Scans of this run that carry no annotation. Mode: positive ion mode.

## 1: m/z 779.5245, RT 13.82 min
mz_values = np.array([137.1059, 196.1311, 233.1780, 313.1924, 315.7051, 343.7271, 429.2859, 447.2846, 504.8222, 526.2960, 577.9033, 591.8803, 637.3937, 651.4302, 725.4631, 749.7745, 756.7783, 763.2347, 776.8530, 776.9948, 777.5220, 779.5217])
intensity_values = np.array([10, 6, 8, 6, 6, 6, 8, 6, 8, 6, 8, 6, 6, 8, 8, 6, 6, 7, 9, 7, 8, 100])

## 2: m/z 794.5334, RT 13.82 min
mz_values = np.array([117.0943, 157.1197, 175.1280, 215.1445, 313.2030, 322.6776, 352.2249, 367.2311, 483.3026, 496.3411, 512.3191, 627.3892, 688.1330, 733.7301, 751.1921, 755.2468, 759.4237, 764.8190, 764.9841, 792.0225, 792.3461, 794.5312])
intensity_values = np.array([10, 12, 10, 6, 6, 6, 6, 6, 9, 6, 7, 8, 6, 6, 7, 6, 7, 6, 6, 7, 6, 100])

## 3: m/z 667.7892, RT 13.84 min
mz_values = np.array([137.1067, 157.1237, 175.1327, 233.1761, 321.2422, 331.2146, 351.2207, 400.2592, 433.2741, 438.2934, 447.2873, 467.3098, 470.9623, 496.3121, 503.2966, 505.3346, 527.3651, 582.8898, 622.0257, 648.1088, 648.7559, 667.7849])
intensity_values = np.array([4, 7, 7, 5, 6, 4, 5, 3, 4, 4, 6, 6, 3, 4, 4, 8, 4, 4, 7, 5, 4, 100])

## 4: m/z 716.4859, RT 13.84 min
mz_values = np.array([115.0800, 166.1251, 233.1767, 254.1513, 414.3082, 419.2637, 433.2785, 487.3302, 489.3076, 503.3000, 532.8270, 549.3721, 563.3698, 590.3950, 602.4439, 621.4147, 650.9459, 651.4009, 651.4351, 662.7808, 712.8007, 716.4860])
intensity_values = np.array([4, 3, 3, 3, 3, 3, 3, 3, 4, 3, 4, 3, 3, 3, 3, 3, 4, 3, 3, 3, 3, 100])

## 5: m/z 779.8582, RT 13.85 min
mz_values = np.array([124.0804, 380.2399, 429.0510, 467.8096, 487.3286, 489.3109, 518.3654, 520.0098, 526.8286, 563.3699, 649.0989, 650.0373, 737.5364, 761.9763, 769.0851, 774.8583, 776.8481, 777.1088, 777.2376, 777.3120, 777.5235, 779.8551])
intensity_values = np.array([4, 4, 5, 4, 5, 5, 4, 4, 4, 5, 4, 4, 4, 4, 4, 4, 5, 5, 5, 5, 9, 100])

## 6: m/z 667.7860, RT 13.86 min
mz_values = np.array([157.1041, 158.1268, 175.1319, 186.1266, 233.1755, 284.8133, 313.1952, 371.2352, 380.2451, 389.2510, 433.2816, 438.2908, 438.7878, 439.2878, 447.2922, 467.3091, 487.3215, 505.3377, 563.3821, 612.9103, 622.0250, 667.7848])
intensity_values = np.array([3, 3, 3, 3, 3, 3, 2, 3, 4, 4, 3, 5, 4, 2, 5, 3, 5, 3, 5, 3, 4, 100])

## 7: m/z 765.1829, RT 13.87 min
mz_values = np.array([117.0906, 157.1216, 166.1267, 313.1947, 355.2564, 357.2817, 387.2458, 465.2861, 505.3359, 506.3408, 511.8145, 526.3374, 547.8600, 556.7343, 666.4222, 711.4606, 723.2245, 737.5062, 749.8414, 760.6402, 763.4880, 765.1804])
intensity_values = np.array([6, 8, 5, 8, 6, 6, 7, 5, 8, 6, 5, 6, 5, 5, 6, 8, 5, 6, 6, 6, 6, 100])

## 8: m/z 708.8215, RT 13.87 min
mz_values = np.array([175.1317, 177.1115, 366.2304, 366.7433, 380.2476, 389.2404, 395.2513, 409.2656, 424.2774, 424.7707, 429.2819, 438.8009, 447.2989, 460.3027, 482.3092, 482.8162, 511.3337, 540.3428, 568.3652, 679.4616, 706.8027, 707.1369])
intensity_values = np.array([60, 61, 67, 62, 73, 46, 100, 51, 97, 46, 48, 49, 61, 69, 46, 77, 64, 66, 51, 48, 72, 98])

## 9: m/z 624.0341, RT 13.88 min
mz_values = np.array([289.9457, 290.9317, 331.9557, 351.9592, 393.9711, 415.9700, 455.9863, 457.9841, 475.9913, 477.9905, 540.0059, 541.0047, 558.0151, 622.0292, 624.0335])
intensity_values = np.array([1, 1, 2, 2, 3, 2, 2, 1, 2, 5, 13, 2, 4, 100, 2])

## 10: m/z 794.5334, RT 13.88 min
mz_values = np.array([117.0879, 179.1168, 233.1709, 321.1958, 343.2331, 417.2406, 437.2480, 454.2562, 465.2856, 496.3407, 505.3374, 592.3891, 661.0796, 730.8391, 731.1620, 734.9824, 736.4831, 742.8646, 769.4993, 781.0177, 791.7966, 794.5272])
intensity_values = np.array([13, 9, 11, 9, 9, 12, 8, 9, 9, 9, 9, 9, 10, 9, 11, 8, 9, 9, 13, 13, 9, 100])

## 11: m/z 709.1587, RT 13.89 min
mz_values = np.array([103.0796, 172.1043, 186.1234, 233.1734, 255.1513, 313.1894, 357.2245, 416.2693, 419.2598, 424.2685, 424.7802, 425.2544, 452.2817, 453.7923, 467.3030, 511.3307, 540.8525, 574.3874, 706.4770, 706.8002, 707.1465, 707.4848])
intensity_values = np.array([35, 35, 38, 29, 42, 48, 37, 31, 47, 100, 34, 31, 32, 46, 36, 34, 32, 39, 41, 60, 45, 54])

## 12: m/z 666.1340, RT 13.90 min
mz_values = np.array([175.1337, 186.1212, 371.2470, 372.2452, 380.2574, 389.2489, 438.2885, 447.2913, 467.3075, 467.8003, 496.8187, 505.3303, 563.3780, 622.0250, 662.7844, 663.1199, 663.4374, 663.6876, 663.7770, 663.9479, 664.1720, 664.4490])
intensity_values = np.array([76, 48, 44, 46, 56, 63, 60, 65, 45, 55, 64, 84, 79, 47, 100, 69, 95, 55, 82, 57, 59, 48])

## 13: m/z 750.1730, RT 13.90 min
mz_values = np.array([108.0888, 117.0956, 137.1051, 157.1220, 175.1327, 244.1617, 268.9029, 316.6889, 371.2469, 402.2628, 409.7611, 433.2851, 447.2914, 525.3536, 707.7111, 746.1653, 746.5195, 746.8481, 747.8156, 747.9873, 748.4872, 750.1733])
intensity_values = np.array([18, 8, 11, 8, 8, 21, 8, 8, 9, 9, 10, 10, 8, 8, 10, 9, 12, 13, 10, 12, 10, 100])

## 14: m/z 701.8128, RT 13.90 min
mz_values = np.array([108.0858, 117.0925, 166.1236, 175.0673, 186.1245, 287.0675, 371.2437, 408.7592, 420.2826, 467.3043, 504.3237, 549.3486, 563.3737, 564.3705, 648.1019, 649.0840, 679.4421, 698.8002, 699.2386, 699.9514, 700.1954, 701.8094])
intensity_values = np.array([19, 9, 9, 8, 11, 8, 8, 8, 9, 8, 10, 8, 8, 14, 14, 13, 11, 9, 8, 19, 17, 100])

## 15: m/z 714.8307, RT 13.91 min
mz_values = np.array([117.0900, 186.1250, 234.1778, 313.1971, 331.2125, 366.7250, 389.2506, 395.7489, 409.2576, 424.2762, 447.2862, 505.3280, 535.3519, 607.4055, 667.7924, 679.4587, 684.0981, 711.4749, 711.7023, 711.8028, 712.1393, 712.4857])
intensity_values = np.array([46, 45, 46, 52, 40, 35, 45, 45, 72, 35, 45, 41, 39, 36, 38, 40, 35, 66, 47, 98, 100, 77])

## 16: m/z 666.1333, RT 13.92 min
mz_values = np.array([108.0876, 186.1210, 380.2442, 389.2521, 409.2616, 409.7688, 438.2798, 447.2930, 467.3061, 505.3368, 526.3494, 533.3368, 563.3701, 621.4229, 662.7858, 663.1255, 663.4422, 663.6854, 663.7816, 663.9444, 664.1859, 664.4272])
intensity_values = np.array([43, 43, 73, 53, 100, 50, 60, 65, 74, 69, 40, 41, 83, 89, 80, 76, 94, 43, 99, 80, 45, 43])

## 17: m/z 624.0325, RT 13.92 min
mz_values = np.array([393.9715, 413.9738, 415.9719, 455.9834, 475.9919, 477.9879, 540.0054, 541.0067, 558.0145, 622.0281, 624.0308])
intensity_values = np.array([2, 1, 1, 2, 3, 5, 12, 2, 5, 100, 3])

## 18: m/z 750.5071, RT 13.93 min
mz_values = np.array([115.0745, 166.1298, 175.1315, 233.1740, 287.1888, 302.2030, 347.1967, 408.7631, 409.2622, 458.3005, 467.3264, 510.5677, 562.3502, 653.4309, 678.1249, 711.4495, 737.5094, 745.6331, 746.8408, 747.4863, 748.1644, 750.5051])
intensity_values = np.array([7, 7, 8, 7, 5, 5, 6, 5, 6, 5, 6, 5, 7, 5, 5, 7, 7, 5, 8, 7, 8, 100])

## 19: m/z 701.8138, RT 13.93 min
mz_values = np.array([108.0845, 115.0768, 117.0908, 165.1016, 175.1345, 291.2130, 389.2470, 419.2669, 447.2996, 496.3300, 503.3279, 525.3604, 621.4122, 644.1240, 648.0984, 648.9516, 651.4410, 661.4373, 670.7856, 699.9562, 700.2130, 701.8076])
intensity_values = np.array([9, 9, 4, 4, 7, 5, 6, 8, 8, 6, 5, 6, 5, 6, 6, 5, 5, 6, 4, 11, 11, 100])

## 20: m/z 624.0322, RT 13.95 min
mz_values = np.array([331.9531, 351.9568, 373.9617, 393.9687, 413.9768, 415.9702, 455.9863, 475.9917, 477.9894, 540.0068, 541.0101, 558.0167, 622.0281, 624.0311])
intensity_values = np.array([2, 1, 1, 2, 2, 2, 3, 3, 5, 11, 2, 5, 100, 3])

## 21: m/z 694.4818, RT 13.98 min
mz_values = np.array([157.1023, 175.1335, 317.2005, 344.2215, 371.2333, 373.7369, 380.2443, 389.2485, 409.2677, 431.2771, 460.3015, 467.8189, 488.8190, 491.3239, 505.3340, 518.3351, 525.3463, 668.0978, 691.4674, 692.1584, 692.4639, 692.7004])
intensity_values = np.array([61, 67, 62, 67, 67, 79, 64, 94, 67, 87, 60, 60, 61, 65, 63, 61, 64, 100, 67, 63, 71, 93])

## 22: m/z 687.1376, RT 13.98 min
mz_values = np.array([108.0840, 115.0765, 117.0943, 131.0729, 157.1219, 166.1273, 186.1219, 313.1965, 376.2415, 389.2503, 409.2674, 425.2544, 505.3169, 525.3514, 545.3704, 563.3718, 650.1632, 667.7798, 668.7706, 683.1199, 683.4665, 687.1304])
intensity_values = np.array([9, 11, 12, 9, 11, 12, 8, 8, 9, 8, 8, 9, 11, 10, 10, 15, 8, 13, 8, 9, 10, 100])

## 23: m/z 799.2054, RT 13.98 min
mz_values = np.array([175.1327, 371.2606, 460.9783, 467.2853, 533.9759, 554.8432, 603.3768, 634.4326, 649.4030, 673.0763, 683.4424, 693.4526, 734.0758, 735.5432, 740.8044, 745.8370, 746.1635, 781.4957, 794.6323, 795.7914, 795.8569, 799.2040])
intensity_values = np.array([8, 5, 6, 6, 5, 7, 6, 6, 5, 5, 6, 6, 6, 5, 6, 8, 5, 6, 5, 10, 6, 100])

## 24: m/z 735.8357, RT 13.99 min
mz_values = np.array([99.0801, 108.0859, 116.0800, 256.1821, 257.8318, 313.2593, 380.2392, 445.9467, 499.6587, 529.3228, 578.3882, 659.9131, 677.7675, 682.4299, 696.4565, 705.4584, 716.8230, 732.1641, 733.2729, 733.4852, 733.5421, 735.8327])
intensity_values = np.array([5, 10, 8, 5, 5, 7, 5, 5, 5, 5, 6, 5, 6, 6, 5, 6, 7, 8, 6, 6, 6, 100])

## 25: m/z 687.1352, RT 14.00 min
mz_values = np.array([108.0846, 137.1047, 157.1048, 175.1376, 199.0124, 313.1918, 380.2474, 389.2479, 429.2815, 460.7989, 467.3115, 487.3157, 505.3326, 563.3672, 565.3796, 612.3928, 621.4002, 667.4559, 668.1251, 679.4469, 685.4434, 687.1317])
intensity_values = np.array([6, 8, 3, 6, 3, 3, 4, 4, 4, 5, 4, 4, 4, 4, 4, 4, 7, 7, 6, 3, 3, 100])

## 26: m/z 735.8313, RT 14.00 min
mz_values = np.array([117.0908, 175.1335, 180.1089, 184.0727, 233.1785, 389.2458, 390.2452, 427.7410, 430.2870, 505.3311, 525.8304, 540.8641, 563.3767, 593.3901, 621.4187, 679.4595, 682.1138, 683.1370, 712.5010, 716.1431, 732.8473, 735.8308])
intensity_values = np.array([8, 5, 4, 6, 5, 5, 4, 4, 4, 7, 6, 6, 9, 6, 5, 5, 6, 4, 4, 7, 5, 100])

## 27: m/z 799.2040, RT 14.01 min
mz_values = np.array([108.0833, 175.1294, 180.1036, 186.1185, 374.2446, 380.2276, 401.2256, 409.2663, 418.7377, 462.7576, 493.2909, 505.3347, 508.6540, 518.3624, 679.4424, 700.9937, 741.8557, 746.4830, 750.1179, 759.4951, 768.5031, 799.1998])
intensity_values = np.array([7, 4, 7, 4, 4, 6, 5, 7, 5, 5, 6, 4, 5, 4, 5, 5, 5, 5, 4, 4, 6, 100])

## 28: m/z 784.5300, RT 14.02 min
mz_values = np.array([148.0050, 157.1188, 175.1321, 186.1339, 195.1484, 223.1310, 233.1687, 389.2543, 396.2421, 486.2523, 506.3269, 526.3415, 623.4154, 701.4598, 721.4801, 744.2369, 777.5189, 780.8057, 780.9022, 781.1622, 781.2693, 784.5306])
intensity_values = np.array([7, 9, 9, 7, 12, 6, 8, 7, 7, 11, 7, 7, 8, 7, 7, 13, 10, 7, 7, 6, 7, 100])

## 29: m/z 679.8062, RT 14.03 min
mz_values = np.array([175.1342, 273.1858, 313.1922, 351.2224, 371.2413, 380.2486, 389.2478, 409.2637, 409.7657, 429.2755, 438.2827, 438.7804, 466.7859, 467.3062, 468.3056, 496.3250, 621.4191, 677.4526, 677.7878, 677.9484, 678.1090, 678.1940])
intensity_values = np.array([52, 36, 67, 38, 36, 74, 77, 42, 76, 45, 58, 55, 39, 74, 42, 56, 57, 100, 37, 37, 40, 56])

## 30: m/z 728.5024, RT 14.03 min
mz_values = np.array([118.0972, 147.0985, 157.1043, 158.1216, 172.1080, 175.1314, 361.2181, 366.2379, 389.2432, 409.7711, 424.2668, 453.2745, 467.3046, 475.8074, 482.3144, 511.8378, 512.3430, 540.3578, 647.4350, 725.4836, 726.4873, 726.8267])
intensity_values = np.array([45, 42, 58, 46, 57, 45, 74, 53, 58, 44, 100, 51, 81, 41, 48, 51, 48, 68, 45, 60, 97, 66])

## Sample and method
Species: Homo sapiens
Acquired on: maXis
Study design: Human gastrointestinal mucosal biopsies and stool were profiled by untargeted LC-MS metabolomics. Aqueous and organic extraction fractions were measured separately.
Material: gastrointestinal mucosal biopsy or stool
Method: aqueous extract, maXis
Project: Human dataset
